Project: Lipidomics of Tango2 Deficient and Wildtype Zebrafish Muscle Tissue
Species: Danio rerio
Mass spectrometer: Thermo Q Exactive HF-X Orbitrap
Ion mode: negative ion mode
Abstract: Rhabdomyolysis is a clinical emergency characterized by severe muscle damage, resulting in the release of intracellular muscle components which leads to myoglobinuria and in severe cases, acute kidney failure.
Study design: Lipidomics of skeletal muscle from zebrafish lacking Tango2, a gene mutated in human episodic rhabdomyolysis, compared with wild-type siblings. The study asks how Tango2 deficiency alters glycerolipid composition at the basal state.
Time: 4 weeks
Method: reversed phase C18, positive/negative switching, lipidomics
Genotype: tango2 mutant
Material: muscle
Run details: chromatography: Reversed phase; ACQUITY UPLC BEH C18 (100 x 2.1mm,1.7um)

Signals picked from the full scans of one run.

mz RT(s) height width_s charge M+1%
1644.160 608 9.6e5 5 - -
736.535 608 8.7e5 7 - -
367.019 608 4.1e5 21 - -
1610.140 609 1.1e6 18 1 102
922.622 609 8.0e5 7 - -
1598.139 609 6.8e5 12 1 107
869.614 609 6.1e5 5 - -
1584.116 611 1.2e6 9 1 113
1686.177 611 1.1e6 6 1 93
306.999 611 6.9e5 153 - -
329.249 611 6.1e5 5 - -
798.536 612 1.1e6 5 - -
782.499 612 6.3e5 19 - -
745.613 613 1.1e6 46 - -
1605.188 613 6.9e5 5 - -
868.568 613 5.4e5 8 - -
1493.080 613 5.4e5 8 - -
590.494 615 1.0e6 6 - -
436.284 615 6.6e5 5 - -
725.644 615 5.6e5 30 - -
1481.109 615 4.8e5 8 - -
216.983 615 4.1e5 30 - -
255.233 615 4.0e5 12 - -
1498.092 616 1.1e6 6 - -
564.506 616 9.2e5 5 - -
279.233 616 4.8e5 6 - -
245.080 616 3.6e5 22 - -
1487.100 617 1.1e6 8 - -
497.508 617 1.1e6 6 1 50
624.458 617 7.9e5 8 - -
666.512 617 7.3e5 42 - -
1600.146 617 7.2e5 11 - -
782.538 617 6.8e5 8 - -
844.514 617 6.4e5 16 - -
896.572 617 5.4e5 6 - -
409.406 617 4.9e5 17 - -
674.458 618 9.8e5 6 - -
1517.142 618 8.9e5 8 - -
807.553 618 8.6e5 5 - -
690.377 618 7.5e5 7 - -
1550.122 618 7.2e5 14 - -
664.430 618 6.9e5 6 - -
1563.132 618 5.8e5 13 - -
309.174 618 4.0e5 22 - -
1510.096 620 1.1e6 11 1 93
665.611 620 8.1e5 13 - -
676.531 620 7.7e5 5 - -
806.507 620 4.9e5 12 - -
746.615 620 4.7e5 17 - -
1530.058 621 1.2e6 5 1 94
951.461 621 1.0e6 5 - -
822.489 621 8.2e5 5 - -
798.570 621 6.8e5 5 - -
784.517 621 6.0e5 17 - -
1365.981 621 5.2e5 9 - -
301.218 621 4.9e5 5 - -
719.657 621 4.7e5 18 - -
824.585 622 8.5e5 22 - -
820.517 622 7.0e5 46 - -
909.456 622 5.2e5 5 - -
705.643 622 5.2e5 10 - -
861.601 622 3.3e5 5 - -
762.570 624 1.1e6 10 1 59
488.187 624 6.2e5 22 - -
329.249 624 4.0e5 10 - -
432.124 624 3.7e5 25 - -
1017.843 624 3.6e5 13 - -
431.013 624 3.0e5 16 - -
552.501 625 1.2e6 7 - -
1065.531 625 8.7e5 8 1 64
1668.127 625 8.0e5 6 1 101
663.631 625 7.9e5 13 - -
1562.125 625 7.1e5 16 - -
628.043 625 3.7e5 13 - -
930.610 626 1.2e6 8 1 63
992.573 626 8.2e5 8 1 52
1588.142 626 7.6e5 16 - -
930.558 626 6.8e5 6 - -
539.788 626 4.5e5 17 - -
1585.137 626 4.1e5 7 - -
838.087 626 3.8e5 9 - -
888.067 626 3.7e5 8 - -
423.421 626 2.8e5 16 - -
1481.139 628 1.1e6 4 - -
1612.143 628 8.4e5 13 - -
1583.131 628 7.9e5 10 - -
1557.114 628 7.8e5 5 1 47
411.385 628 7.1e5 9 - -
1596.142 628 7.0e5 6 - -
809.481 628 6.3e5 6 - -
821.523 628 6.2e5 12 1 75
702.545 628 5.3e5 12 - -
849.553 628 5.2e5 14 - -
763.685 628 4.2e5 16 - -
325.185 628 4.0e5 16 - -
667.517 628 3.4e5 14 - -
288.293 629 1.1e6 6 - -
761.569 629 9.9e5 6 - -
897.491 629 7.6e5 6 - -
693.642 629 6.1e5 9 - -
